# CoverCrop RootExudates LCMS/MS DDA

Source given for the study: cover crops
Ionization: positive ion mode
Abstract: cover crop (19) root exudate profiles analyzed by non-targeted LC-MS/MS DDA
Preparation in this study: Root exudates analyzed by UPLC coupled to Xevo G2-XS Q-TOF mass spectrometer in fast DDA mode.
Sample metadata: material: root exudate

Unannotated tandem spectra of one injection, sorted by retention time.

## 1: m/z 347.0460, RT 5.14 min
330.2023   10, 307.1553   91, 265.1563   29, 229.0513   18, 220.1408   10, 207.0663   39, 195.1565   13, 175.0917   12, 171.0063   10, 149.0254   100

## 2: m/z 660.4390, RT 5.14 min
652.3092   47, 614.3145   69, 586.7753   43, 556.1067   36, 538.2247   100, 489.3005   65, 443.0408   34, 281.0044   52, 234.1407   36, 207.0616   35

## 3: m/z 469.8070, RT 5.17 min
435.3405   41, 341.2525   52, 333.2682   51, 324.7628   100, 323.2336   33, 276.7220   48, 268.2160   87, 228.1570   39, 210.1444   36, 114.0946   98

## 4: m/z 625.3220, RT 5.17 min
607.7714   53, 587.0096   57, 567.3198   100, 553.3321   83, 547.8637   53, 455.2673   51, 369.1133   68, 345.1579   51, 298.9724   77, 201.1637   54

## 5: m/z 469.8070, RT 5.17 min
439.3604   31, 341.2433   18, 325.2557   18, 324.7543   46, 322.2451   21, 268.2188   45, 268.2064   29, 228.1568   59, 172.1606   24, 114.0938   100

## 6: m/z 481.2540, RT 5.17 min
464.2578   30, 463.2521   29, 437.2970   23, 423.2323   100, 408.7865   51, 405.2318   52, 380.8023   23, 286.2039   31, 205.1057   25, 114.0920   44

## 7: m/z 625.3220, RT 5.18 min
616.8837   68, 611.4217   74, 608.4025   53, 607.4116   56, 586.1662   100, 542.9157   58, 539.4448   65, 502.3506   81, 460.8520   56, 318.1510   79

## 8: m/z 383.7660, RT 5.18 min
352.2676   18, 349.2179   22, 303.0997   17, 264.1892   17, 227.1845   34, 196.1775   16, 155.1322   33, 148.1217   46, 114.0946   100, 114.0873   51

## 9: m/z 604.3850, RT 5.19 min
575.3799   52, 564.9927   60, 540.3699   56, 516.7994   55, 450.3765   100, 389.2139   70, 340.2614   62, 317.1661   79, 313.0841   51, 177.0589   57

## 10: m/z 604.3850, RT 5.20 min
596.4028   49, 568.8569   70, 490.5881   63, 377.2192   70, 325.2101   54, 250.1064   52, 226.1557   59, 114.1244   100, 102.0615   68

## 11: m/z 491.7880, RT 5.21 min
428.2878   73, 427.7869   71, 419.2444   88, 377.0989   100, 352.2736   70, 227.0707   77, 196.1850   64, 171.9834   60, 114.0959   70, 112.1123   61

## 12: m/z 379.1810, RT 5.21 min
362.2039   19, 362.1741   10, 361.2011   100, 343.1905   37, 321.1727   56, 318.2118   14, 303.1600   17, 248.2024   30, 114.0939   12, 87.0404   10

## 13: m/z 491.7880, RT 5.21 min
482.7935   39, 457.2271   34, 444.8539   33, 436.3274   40, 428.2934   100, 427.7910   61, 426.2668   40, 416.2895   65, 410.2105   34, 185.1049   36

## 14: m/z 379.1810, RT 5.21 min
362.2058   27, 361.2021   100, 361.1641   36, 343.1876   20, 321.1723   88, 321.1575   16, 303.1598   31, 303.1496   13, 298.1542   16, 238.0879   14

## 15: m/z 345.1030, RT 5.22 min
305.1080   13, 305.0961   7, 285.1371   7, 274.1746   11, 273.1730   100, 273.1594   21, 268.2422   7, 255.1596   14, 178.0010   8, 134.0881   8

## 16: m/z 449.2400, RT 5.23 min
333.1404   60, 323.2242   54, 321.1930   47, 316.1080   46, 286.1091   85, 278.9986   51, 266.9767   41, 236.0815   43, 210.1508   45, 91.0591   100

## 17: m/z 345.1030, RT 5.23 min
305.0947   11, 273.1775   41, 273.1633   100, 265.0927   11, 256.1650   17, 255.1660   13, 255.1510   14, 211.0782   9, 112.1155   13, 100.1133   9

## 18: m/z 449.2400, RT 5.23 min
418.7411   33, 407.1123   33, 399.0974   38, 288.0736   34, 280.1805   32, 258.8279   47, 218.1608   40, 206.1601   34, 150.0942   100, 114.0889   51

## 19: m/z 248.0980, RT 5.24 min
150.0253   3, 149.0236   100, 148.0402   34, 130.0298   41, 121.0317   8, 121.0256   3, 102.0326   2, 93.0347   4

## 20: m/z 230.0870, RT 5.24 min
174.1232   4, 166.0819   6, 159.1038   5, 150.1261   4, 148.0419   40, 131.0297   8, 130.0369   20, 130.0291   100, 102.0364   9, 83.0877   6

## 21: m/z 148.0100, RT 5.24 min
131.0295   3, 130.0320   43, 103.0564   5, 103.0394   10, 103.0325   3, 102.0340   100, 76.0204   3, 76.0153   2

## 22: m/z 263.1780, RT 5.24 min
248.1156   6, 245.2053   8, 182.0856   21, 181.1462   22, 181.1344   100, 164.1052   22, 150.0273   7, 146.1054   18, 99.0595   42, 99.0533   39

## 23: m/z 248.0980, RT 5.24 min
150.0281   5, 149.0241   100, 148.0398   44, 131.0327   2, 130.0292   41, 121.0356   3, 121.0270   7, 83.0876   2

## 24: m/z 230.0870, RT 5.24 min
200.1435   4, 184.1113   3, 173.1075   3, 172.1155   3, 148.9144   4, 148.0397   51, 131.0398   3, 130.0296   100, 102.0397   3, 102.0337   5

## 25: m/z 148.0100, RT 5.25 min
131.0355   3, 130.0328   13, 130.0248   20, 129.0753   4, 120.0495   3, 103.0431   4, 103.0362   8, 102.0400   49, 102.0340   100, 75.0240   11

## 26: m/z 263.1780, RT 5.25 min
182.1501   6, 182.0859   8, 182.0769   6, 181.1402   24, 181.1318   53, 174.0992   6, 164.1048   14, 146.0948   5, 100.0606   6, 99.0572   100

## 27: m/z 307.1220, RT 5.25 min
290.2292   18, 290.2132   100, 289.1388   7, 265.1216   7, 262.2169   8, 226.1436   7, 226.0857   11, 225.0750   7, 206.0951   7, 145.1033   8

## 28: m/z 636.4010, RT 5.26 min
620.4133   16, 619.3969   100, 283.1731   8, 231.1611   17, 177.1115   30, 175.1047   9, 143.1068   10, 133.0899   84, 133.0816   24, 89.0592   30

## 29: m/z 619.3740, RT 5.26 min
604.9200   13, 327.1992   14, 221.1398   23, 195.1319   16, 177.1157   49, 134.0899   13, 133.0929   100, 133.0855   81, 131.0677   12, 89.0616   66

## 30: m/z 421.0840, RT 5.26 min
363.1769   5, 265.1109   14, 230.0507   5, 229.0474   100, 215.0546   3, 208.0641   3, 207.0666   51, 171.0073   11, 149.0243   36, 148.1391   4

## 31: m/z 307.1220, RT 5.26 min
290.2134   100, 262.2256   5, 262.2128   5, 178.1344   3

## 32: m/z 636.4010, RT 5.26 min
636.4043   12, 620.3960   48, 619.3957   99, 265.1653   12, 221.1416   11, 201.0249   13, 177.1134   42, 133.0922   39, 133.0847   100, 131.0713   13

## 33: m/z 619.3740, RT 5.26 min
530.1489   17, 239.1457   13, 177.1150   55, 175.0994   21, 143.1052   30, 133.0958   36, 133.0843   100, 89.0675   15, 89.0631   42, 89.0571   38

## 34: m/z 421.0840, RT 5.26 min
363.1783   4, 317.0613   3, 265.1090   11, 230.0523   9, 229.0477   100, 208.0720   4, 207.0665   40, 171.0109   6, 171.0016   4, 149.0252   27

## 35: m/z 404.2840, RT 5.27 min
387.1793   18, 386.3073   21, 347.1483   19, 263.2018   20, 245.1916   100, 227.1817   53, 215.1828   26, 142.1231   18, 131.0883   29, 112.1140   64

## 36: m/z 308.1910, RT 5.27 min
291.2156   11, 290.2125   100, 262.2191   7

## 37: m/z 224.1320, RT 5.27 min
209.1240   95, 208.1156   100, 155.0505   19, 137.0989   17, 101.9488   25, 97.9711   67, 97.9441   23, 96.9364   38, 96.0846   17, 96.0782   17

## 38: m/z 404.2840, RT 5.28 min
386.3071   18, 245.1910   100, 228.1855   12, 227.1797   64, 215.1810   50, 145.1034   11, 142.1234   31, 131.0860   17, 121.1023   12, 112.1117   70

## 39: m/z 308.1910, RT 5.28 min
291.2172   14, 290.2120   100, 262.2176   10, 192.1398   2, 179.1296   3

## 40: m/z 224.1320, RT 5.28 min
209.1290   19, 209.1169   100, 208.1198   48, 196.1187   18, 195.1019   27, 182.0982   20, 137.9781   34, 101.9496   66, 97.9710   82, 96.9410   19

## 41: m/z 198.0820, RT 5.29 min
182.1004   13, 120.9591   25, 120.9519   14, 116.9820   60, 115.0582   18, 99.0109   92, 98.0259   100, 71.0537   13, 70.0301   18, 55.0583   14

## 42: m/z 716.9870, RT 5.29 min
716.9963   100, 711.4761   2, 681.2291   2, 677.7369   1, 644.4390   1, 628.1623   2, 595.2491   3, 582.8980   2, 549.2857   1, 428.2343   1

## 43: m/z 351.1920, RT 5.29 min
269.0372   94, 251.0591   56, 238.1146   77, 224.9035   59, 201.1658   100, 201.0560   56, 183.1974   63, 114.0900   53, 112.1123   59, 98.0926   60

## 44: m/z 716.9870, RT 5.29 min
716.9962   100, 700.2637   2, 695.6951   1, 679.6570   1, 658.5739   2, 645.2570   2, 546.9607   2, 524.5803   1, 285.1811   1, 285.0946   2

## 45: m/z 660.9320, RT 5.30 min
646.4033   100, 631.3750   50, 631.2125   34, 625.4655   37, 574.7720   41, 532.4614   44, 519.8467   41, 499.2095   34, 489.1829   34, 479.2253   63

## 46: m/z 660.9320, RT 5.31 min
631.7766   40, 609.8788   32, 604.9105   42, 582.0726   37, 566.3098   55, 548.1022   46, 545.2894   37, 525.9016   100, 525.8652   69, 415.3307   40

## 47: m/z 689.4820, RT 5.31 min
671.3161   32, 667.9567   31, 641.9298   100, 638.9373   29, 603.9022   38, 582.7844   31, 575.9189   29, 468.4367   38, 423.6929   31, 289.1537   32

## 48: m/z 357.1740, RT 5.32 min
340.2591   58, 315.2063   69, 282.1303   58, 269.1676   60, 231.9341   69, 205.1000   60, 119.0860   75, 98.0757   100, 94.0690   69, 93.0757   96

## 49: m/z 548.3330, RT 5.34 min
484.8296   74, 484.3369   100, 484.3233   59, 322.2577   89

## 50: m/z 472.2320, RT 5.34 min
463.3019   96, 454.2814   78, 349.0700   100, 267.8787   78, 226.1906   78, 128.0800   94, 114.0971   78

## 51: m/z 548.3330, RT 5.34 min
484.3287   76, 436.8711   53, 377.2205   62, 271.7065   84, 163.7935   100

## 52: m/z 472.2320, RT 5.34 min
437.2025   62, 431.2038   49, 356.2832   54, 355.1451   49, 350.0734   50, 327.1490   51, 323.2472   100, 267.0911   38, 245.1976   75, 139.9195   49

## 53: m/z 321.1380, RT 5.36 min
304.1741   15, 303.1734   34, 303.1592   100, 263.1278   40, 176.0637   15, 158.0762   15, 139.0865   18, 133.0728   16, 113.1162   14, 83.0882   16

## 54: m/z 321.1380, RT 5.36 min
304.1730   30, 303.1580   89, 281.1136   17, 264.1299   19, 263.1256   100, 262.1102   12, 235.0522   19, 164.0750   13, 151.1171   12, 120.0924   14

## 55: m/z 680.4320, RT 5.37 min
664.4321   24, 664.4096   9, 663.4169   100, 371.2367   9, 327.2050   10, 319.2163   10, 177.1122   25, 143.1101   8, 133.0858   70, 89.0620   25

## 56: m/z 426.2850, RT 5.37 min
426.2816   22, 268.2173   67, 260.1650   21, 228.1585   27, 210.1491   46, 203.0797   25, 148.1234   25, 142.1272   22, 114.0939   100, 112.1173   32

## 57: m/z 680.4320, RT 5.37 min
680.4281   16, 664.4186   32, 663.4619   8, 663.4174   100, 283.1672   9, 177.1200   7, 177.1112   30, 133.0855   89, 113.1037   14, 89.0600   24

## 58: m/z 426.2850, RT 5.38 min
362.2028   84, 332.2059   100, 228.1576   44, 220.1866   47, 213.1951   42, 210.1585   42, 209.1805   47, 148.1223   58, 114.0855   65, 100.1205   43

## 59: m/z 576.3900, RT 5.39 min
558.4172   55, 497.0239   58, 416.6789   49, 383.0544   76, 382.3109   100, 376.7539   49, 367.1674   53, 364.9795   78, 245.1194   55, 224.1277   42

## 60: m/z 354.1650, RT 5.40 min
310.1493   37, 270.1151   34, 252.9920   59, 228.1545   40, 227.2101   39, 226.1759   39, 210.1943   41, 183.1662   100, 112.1156   59, 107.0916   38

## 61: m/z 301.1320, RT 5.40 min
284.1727   29, 260.1679   38, 255.1586   100, 220.0887   56, 220.0759   55, 214.1623   29, 203.0388   27, 202.0766   27, 197.1146   30, 174.1276   34

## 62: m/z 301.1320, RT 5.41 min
256.1011   24, 255.1602   84, 220.1500   28, 220.0823   100, 197.1127   45, 185.1004   24, 174.1386   33, 174.1283   33, 173.1017   21, 131.0913   38

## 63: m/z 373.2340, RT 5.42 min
373.2306   7, 356.2417   9, 338.2914   6, 292.1006   7, 239.1185   6, 191.0444   6, 125.1051   12, 112.1141   100, 83.0901   8, 83.0864   6

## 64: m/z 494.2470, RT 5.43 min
449.2369   85, 423.7721   45, 396.2462   53, 355.1116   55, 184.0841   90, 182.1140   53, 114.0951   100

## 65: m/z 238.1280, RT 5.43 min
224.1472   4, 224.1363   3, 223.1605   3, 223.1369   100, 222.1313   46, 208.1130   11, 195.1044   4, 194.0981   3, 156.0840   3, 125.0270   3

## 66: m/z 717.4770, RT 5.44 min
699.3277   65, 545.8876   63, 519.1411   100

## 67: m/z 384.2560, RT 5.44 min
323.2326   20, 227.1798   9, 213.1996   13, 209.1653   11, 196.1704   16, 182.1554   12, 155.1311   7, 148.1281   10, 121.0991   7, 114.0910   100

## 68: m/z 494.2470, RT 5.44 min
477.3371   38, 476.1222   37, 436.1737   55, 422.8003   40, 394.3076   47, 370.9837   38, 367.2623   49, 325.1593   38, 175.1217   100, 110.0596   69

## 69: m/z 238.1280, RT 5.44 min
224.1410   12, 223.1363   100, 222.1292   49, 209.1295   2, 209.1182   2, 208.1135   7, 194.0972   3, 182.0981   4, 156.0856   3

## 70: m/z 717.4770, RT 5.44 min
709.3896   98, 508.0163   100, 343.8292   95

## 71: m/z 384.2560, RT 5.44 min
343.1927   19, 322.2671   26, 213.1983   19, 210.1490   22, 209.1685   25, 162.1357   27, 131.1177   19, 125.0639   18, 114.0970   56, 114.0895   100

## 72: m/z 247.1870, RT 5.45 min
201.0719   2, 166.1457   4, 166.1382   5, 165.1396   100, 124.0978   3, 91.0551   3, 84.0653   5, 83.0611   83, 79.0580   5, 79.0551   3

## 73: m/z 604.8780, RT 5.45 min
569.0216   72, 540.8909   100, 488.2859   65

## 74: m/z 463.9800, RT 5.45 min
389.8193   18, 352.2095   18, 326.2849   28, 322.9675   22, 268.2103   22, 251.0848   20, 220.1889   58, 213.2009   20, 155.1370   21, 114.0902   100

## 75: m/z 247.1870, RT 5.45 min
232.1171   4, 188.1238   4, 166.1497   4, 166.1372   7, 165.1404   99, 124.0955   4, 124.0876   6, 117.0722   3, 84.0615   3, 83.0609   100

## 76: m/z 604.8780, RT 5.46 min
580.7727   94, 556.1532   97, 527.6843   100, 403.2747   72, 115.0638   90

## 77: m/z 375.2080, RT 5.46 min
339.1835   28, 323.2325   30, 312.0316   31, 275.1392   35, 224.1321   35, 212.1604   35, 210.1379   50, 196.1758   28, 112.1122   100, 112.1079   38

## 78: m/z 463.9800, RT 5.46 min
406.3223   25, 336.2372   29, 333.7719   44, 326.2847   40, 276.7328   40, 268.7179   30, 268.2141   49, 251.0906   33, 213.1970   44, 114.0926   100

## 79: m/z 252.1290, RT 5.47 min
237.1515   27, 237.1277   37, 236.1435   66, 223.1353   100, 222.1305   55, 210.0841   25, 208.1177   24, 207.1090   22, 134.1111   29, 105.0738   23

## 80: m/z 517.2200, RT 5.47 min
424.2428   3, 359.1342   3, 356.1938   13, 355.1891   100, 207.0722   5

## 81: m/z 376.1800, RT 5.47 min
359.1893   71, 331.2062   65, 294.2154   100, 278.1149   55, 222.0504   59, 193.0643   55, 162.1107   95, 114.0942   89, 108.0590   61, 81.0386   67

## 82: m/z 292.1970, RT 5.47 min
275.2301   6, 275.2142   4, 274.2164   100, 251.1517   3, 247.2286   3, 246.2283   15, 211.0645   5, 190.1611   2, 163.1386   10, 121.0886   3

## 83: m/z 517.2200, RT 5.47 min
513.4388   3, 486.2893   3, 443.7456   4, 356.1956   10, 355.1905   100, 328.2173   3, 281.0486   2, 240.1374   4, 114.1010   4, 114.0956   3

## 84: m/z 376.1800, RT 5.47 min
295.1712   59, 294.2112   100, 292.9362   49, 290.1411   91, 276.1596   67, 216.1485   65, 205.1559   48, 171.0721   52, 138.0319   49, 117.0809   56

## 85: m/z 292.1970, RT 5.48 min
275.2239   15, 275.1661   5, 274.2193   100, 247.2160   8, 246.2253   15, 228.1502   6, 167.0736   5, 137.1387   5, 122.0648   7, 102.0531   6

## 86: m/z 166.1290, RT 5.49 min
121.0997   8, 108.0792   3, 107.0923   5, 95.0407   4, 93.0687   5, 92.0592   3, 84.9604   100, 82.0665   6, 79.0602   11, 77.0391   3

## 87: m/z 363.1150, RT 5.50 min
322.1755   16, 316.1012   18, 305.0988   25, 282.1953   18, 247.0717   38, 247.0575   100, 211.1169   24, 157.0844   41, 100.1138   22, 89.0625   35

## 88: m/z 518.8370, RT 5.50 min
502.2808   70, 468.3898   61, 458.2597   75, 296.2549   100, 296.1732   71, 285.1528   64, 265.1140   58, 225.2032   71, 207.0653   64, 198.0716   61

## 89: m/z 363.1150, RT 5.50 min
345.1659   22, 320.1892   13, 305.1094   12, 305.0981   20, 253.1546   16, 247.0593   100, 230.8346   13, 157.0888   17, 157.0787   13, 105.0774   10

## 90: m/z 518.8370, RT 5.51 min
510.7747   31, 481.3084   32, 470.3910   100, 432.2826   43, 412.6982   68, 401.1985   35, 395.2964   31, 384.7144   35, 255.2127   38, 114.0934   75

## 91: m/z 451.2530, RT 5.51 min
410.1747   27, 379.2749   34, 357.7294   37, 323.2347   100, 323.2194   29, 228.1836   27, 223.1103   32, 196.1837   33, 114.0912   50, 112.1143   37

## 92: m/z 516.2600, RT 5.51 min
336.2334   37, 325.2607   48, 293.1561   100, 265.1085   34, 259.1609   70, 251.0152   51, 114.0981   54

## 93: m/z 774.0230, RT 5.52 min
774.0275   100, 766.3719   1, 648.8146   1, 626.5660   2, 594.6923   1, 593.5646   1, 562.2346   1, 556.3010   1, 527.1849   1, 519.8959   2

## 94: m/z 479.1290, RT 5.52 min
462.2991   5, 421.1188   5, 375.1141   20, 299.2599   5, 266.1141   21, 265.1067   100, 265.0822   5, 215.0540   6, 207.0669   23, 149.0234   8

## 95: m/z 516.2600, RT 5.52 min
513.3806   45, 468.3354   100, 443.2742   56, 427.0018   35, 395.2765   38, 375.1553   61

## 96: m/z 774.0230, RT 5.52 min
774.0299   100, 770.3610   1, 725.7763   1, 720.7441   1, 701.8702   1, 647.7577   1, 643.2489   1, 479.3001   1, 243.1637   1, 142.0582   1

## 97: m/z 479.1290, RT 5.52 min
421.1112   11, 375.1041   15, 305.1151   4, 266.1186   8, 265.1087   100, 215.0493   7, 207.0679   11, 189.0596   5, 169.0449   5, 149.0244   4

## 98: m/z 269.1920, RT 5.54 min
252.1756   11, 153.0908   10, 152.1143   33, 152.1069   100, 125.0999   20, 124.1199   13, 124.1122   59, 107.0878   19, 100.1107   15, 79.0581   10

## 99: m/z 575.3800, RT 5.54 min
531.2469   74, 519.8948   68, 519.8654   96, 511.8739   81, 505.2165   100, 450.1259   100, 379.2999   74, 377.3021   70, 342.1710   72, 163.0890   94

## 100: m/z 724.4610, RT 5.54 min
708.4554   24, 707.4500   100, 513.3353   14, 469.3005   14, 231.1586   31, 177.1123   65, 133.0931   27, 133.0861   90, 99.0765   14, 89.0590   39
